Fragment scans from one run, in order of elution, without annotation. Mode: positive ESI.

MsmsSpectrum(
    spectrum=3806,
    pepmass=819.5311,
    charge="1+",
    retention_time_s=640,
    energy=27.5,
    peak_list=[(97.0059, 3), (97.0087, 4), (157.0838, 64), (157.1342, 2), (216.9227, 2), (685.4366, 100), (709.2601, 2), (745.4964, 3)]
)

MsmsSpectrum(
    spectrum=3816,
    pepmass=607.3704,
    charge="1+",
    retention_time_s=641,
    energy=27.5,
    peak_list=[(55.0296, 5), (57.0708, 3), (383.1411, 11), (439.2044, 43), (495.2672, 100), (499.2621, 4), (551.3298, 15), (555.3246, 11)]
)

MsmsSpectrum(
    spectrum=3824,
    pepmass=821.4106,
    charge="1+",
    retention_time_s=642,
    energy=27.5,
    peak_list=[(97.0087, 3), (157.0840, 5), (158.0869, 2), (685.4368, 100), (686.2932, 2), (686.4391, 4), (687.4424, 11), (726.4652, 3), (745.4939, 3), (782.4201, 2)]
)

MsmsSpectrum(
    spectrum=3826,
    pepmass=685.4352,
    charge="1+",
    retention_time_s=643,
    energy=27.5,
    peak_list=[(685.3140, 1), (685.4372, 100), (685.5349, 1), (685.5599, 1)]
)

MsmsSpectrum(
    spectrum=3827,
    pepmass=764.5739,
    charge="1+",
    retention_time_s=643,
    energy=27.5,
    peak_list=[(60.0817, 5), (102.1283, 100)]
)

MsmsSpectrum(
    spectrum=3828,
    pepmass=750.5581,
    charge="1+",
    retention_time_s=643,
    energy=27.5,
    peak_list=[(88.0764, 3), (88.1128, 100)]
)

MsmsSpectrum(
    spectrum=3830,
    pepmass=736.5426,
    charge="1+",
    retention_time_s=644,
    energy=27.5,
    peak_list=[(74.0972, 100), (495.2666, 2)]
)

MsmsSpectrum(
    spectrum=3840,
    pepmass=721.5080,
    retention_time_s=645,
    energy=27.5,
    peak_list=[(58.0659, 4), (59.0613, 100), (97.0086, 5), (169.0558, 3), (186.1432, 3), (212.0194, 3), (213.1478, 3), (235.2166, 3), (300.2094, 3)]
)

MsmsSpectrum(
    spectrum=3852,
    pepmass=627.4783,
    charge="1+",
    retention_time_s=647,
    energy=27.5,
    peak_list=[(57.0707, 5), (97.0056, 9), (97.0089, 7), (226.9522, 5), (253.1231, 10), (309.1860, 10), (365.2479, 12), (403.2273, 10), (443.2611, 4), (459.2910, 36), (499.3226, 5), (515.3529, 20), (559.7097, 3), (627.4781, 100)]
)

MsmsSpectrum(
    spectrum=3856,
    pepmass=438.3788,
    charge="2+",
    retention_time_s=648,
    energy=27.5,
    peak_list=[(66.4102, 23), (80.9486, 15), (89.0604, 68), (90.9773, 12), (97.0072, 11), (98.9195, 9), (107.0709, 7), (133.0863, 93), (149.1178, 8), (151.0970, 8), (158.9644, 10), (177.1122, 16), (216.9230, 10), (239.1493, 100)]
)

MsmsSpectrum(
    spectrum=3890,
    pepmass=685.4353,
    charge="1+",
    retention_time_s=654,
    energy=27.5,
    peak_list=[(685.3138, 1), (685.4369, 100), (685.5344, 1), (685.5595, 1)]
)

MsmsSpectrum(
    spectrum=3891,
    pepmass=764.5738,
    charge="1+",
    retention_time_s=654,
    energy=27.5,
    peak_list=[(60.0817, 5), (102.1283, 100)]
)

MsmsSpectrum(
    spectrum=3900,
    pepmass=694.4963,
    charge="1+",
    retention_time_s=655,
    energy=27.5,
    peak_list=[(55.0296, 4), (97.0071, 6), (218.9205, 9), (226.9520, 12), (309.2784, 4), (311.2957, 4), (439.2034, 13), (495.2672, 100), (551.3294, 88), (555.3254, 10), (607.3922, 47), (611.3854, 12), (663.4563, 15), (667.4505, 6)]
)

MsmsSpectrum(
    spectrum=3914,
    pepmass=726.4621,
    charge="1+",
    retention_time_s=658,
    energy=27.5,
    peak_list=[(63.9213, 4), (90.9773, 6), (97.0062, 14), (226.9518, 8), (437.3650, 11), (547.4697, 5), (685.4366, 100)]
)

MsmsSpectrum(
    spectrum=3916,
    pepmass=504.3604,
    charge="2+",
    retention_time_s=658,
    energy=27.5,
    peak_list=[(77.5793, 9), (89.0604, 14), (96.9224, 28), (97.0054, 18), (97.0089, 23), (164.9210, 10), (232.8970, 24), (232.9084, 100), (242.9260, 12), (300.8960, 73), (347.1776, 55), (403.2401, 30), (463.3005, 11), (852.3770, 10)]
)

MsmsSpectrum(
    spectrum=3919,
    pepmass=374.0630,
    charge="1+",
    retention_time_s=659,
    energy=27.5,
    peak_list=[(50.0560, 22), (75.0688, 19), (95.1137, 21), (97.0071, 100), (98.9848, 47), (113.1395, 21), (116.1468, 19), (174.9927, 29), (203.9236, 19), (270.8960, 20), (301.9676, 22), (360.8781, 25)]
)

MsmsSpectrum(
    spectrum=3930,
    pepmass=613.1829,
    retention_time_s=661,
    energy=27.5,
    peak_list=[(73.0475, 30), (90.9772, 30), (91.0580, 100), (97.0068, 53), (226.9518, 35), (239.0953, 57), (242.0923, 30), (285.0093, 33), (286.0102, 29), (299.0623, 42), (301.0596, 51), (356.0711, 75), (357.0682, 91), (358.0689, 81)]
)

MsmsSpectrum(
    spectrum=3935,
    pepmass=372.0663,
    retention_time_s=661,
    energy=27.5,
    peak_list=[(71.0862, 47), (82.9456, 69), (90.9772, 48), (91.0579, 36), (97.0061, 62), (98.9848, 100), (107.9672, 52), (111.0446, 44), (129.0549, 84), (147.0654, 92), (174.9925, 90), (287.0038, 35), (327.3702, 34), (345.7491, 37)]
)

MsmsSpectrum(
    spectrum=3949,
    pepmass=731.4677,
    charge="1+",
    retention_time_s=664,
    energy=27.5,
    peak_list=[(69.0455, 4), (75.0451, 4), (90.9773, 5), (97.0058, 3), (97.0091, 3), (156.9872, 2), (226.9523, 3), (474.3274, 2), (619.3420, 26), (675.4055, 100), (725.6731, 2), (731.4684, 84)]
)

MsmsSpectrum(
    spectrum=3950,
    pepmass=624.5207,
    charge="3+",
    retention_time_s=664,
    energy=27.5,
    peak_list=[(135.1172, 5), (149.1329, 2), (158.9643, 4), (191.1799, 3), (209.1904, 9), (216.9231, 15), (226.9519, 20), (237.2217, 7), (352.8979, 5), (353.2693, 100), (381.3007, 65), (519.4421, 56)]
)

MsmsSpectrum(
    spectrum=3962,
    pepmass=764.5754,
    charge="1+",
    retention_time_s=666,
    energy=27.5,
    peak_list=[(60.0817, 5), (102.1283, 100)]
)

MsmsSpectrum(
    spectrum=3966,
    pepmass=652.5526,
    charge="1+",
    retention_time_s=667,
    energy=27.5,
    peak_list=[(81.9804, 21), (90.9773, 30), (97.0073, 100), (128.9538, 53), (154.0108, 20), (226.9513, 31), (255.1208, 24), (256.8593, 19), (285.0301, 21), (435.2925, 21), (484.2266, 20), (549.0913, 20), (588.6262, 21), (621.1369, 21)]
)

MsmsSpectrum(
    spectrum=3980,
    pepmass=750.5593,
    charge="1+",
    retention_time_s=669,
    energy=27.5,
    peak_list=[(88.0763, 4), (88.0876, 4), (88.1128, 100), (90.9773, 3), (97.0074, 6), (158.9645, 2), (216.9232, 15), (226.9518, 9), (342.8691, 2), (352.8989, 3)]
)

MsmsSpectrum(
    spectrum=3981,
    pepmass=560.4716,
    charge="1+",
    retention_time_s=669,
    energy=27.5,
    peak_list=[(97.0060, 39), (102.1282, 100), (135.8696, 19), (163.8218, 24), (266.7804, 24), (288.9229, 38), (463.7509, 22), (543.9696, 24)]
)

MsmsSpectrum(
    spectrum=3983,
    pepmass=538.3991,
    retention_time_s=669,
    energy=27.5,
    peak_list=[(80.9485, 5), (97.0052, 5), (97.0085, 12), (167.0555, 8), (216.9231, 16), (218.9195, 5), (226.9519, 5), (252.2689, 12), (264.2690, 74), (282.2797, 14), (299.0624, 18), (300.0628, 5), (301.0594, 11), (538.3992, 100)]
)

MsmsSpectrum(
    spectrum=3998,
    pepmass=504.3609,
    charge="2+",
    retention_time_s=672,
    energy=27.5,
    peak_list=[(96.9225, 25), (97.0060, 12), (97.0087, 16), (106.9512, 11), (164.9209, 25), (232.8969, 26), (232.9084, 100), (300.8959, 81), (347.1780, 43), (368.8819, 11), (403.2403, 26), (459.3052, 12), (463.2976, 19), (519.3624, 12)]
)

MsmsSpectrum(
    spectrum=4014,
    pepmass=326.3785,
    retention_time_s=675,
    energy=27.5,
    peak_list=[(59.0500, 3), (66.0513, 6), (66.0532, 2), (88.0764, 2), (97.0079, 2), (98.9848, 44), (116.9951, 1), (117.0914, 2), (159.0420, 10), (174.9927, 8), (233.0370, 1), (235.0496, 1), (250.9999, 1), (326.3786, 100)]
)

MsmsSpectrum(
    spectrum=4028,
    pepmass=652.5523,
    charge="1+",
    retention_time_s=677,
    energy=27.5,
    peak_list=[(90.9773, 24), (97.0076, 100), (98.0270, 20), (128.9538, 44), (149.0335, 20), (159.9496, 20), (264.9290, 19), (296.2184, 23), (301.9598, 21), (388.4670, 20), (467.2376, 24), (537.6003, 23), (565.3211, 20), (645.2794, 21)]
)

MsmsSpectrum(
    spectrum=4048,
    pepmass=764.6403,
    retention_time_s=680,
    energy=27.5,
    peak_list=[(60.0817, 5), (97.0075, 2), (101.1080, 3), (102.1283, 100), (500.3952, 2), (764.6422, 2)]
)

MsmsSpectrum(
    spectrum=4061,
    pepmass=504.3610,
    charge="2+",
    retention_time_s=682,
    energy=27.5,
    peak_list=[(89.0602, 30), (96.9223, 31), (97.0059, 27), (97.0087, 24), (164.9210, 17), (232.8970, 32), (232.9085, 84), (265.3499, 16), (300.8954, 100), (347.1789, 71), (403.2412, 44), (407.2357, 16), (463.2986, 18), (863.4821, 16)]
)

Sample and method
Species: Homo sapiens
MS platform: Thermo Q Exactive Orbitrap
Strain: TERT-hWA
Material: Adipocyte spheroids
Treatment: adipogenic differentiation cocktail
Time: day 12
Method: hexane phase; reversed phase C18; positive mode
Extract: hexane phase
Data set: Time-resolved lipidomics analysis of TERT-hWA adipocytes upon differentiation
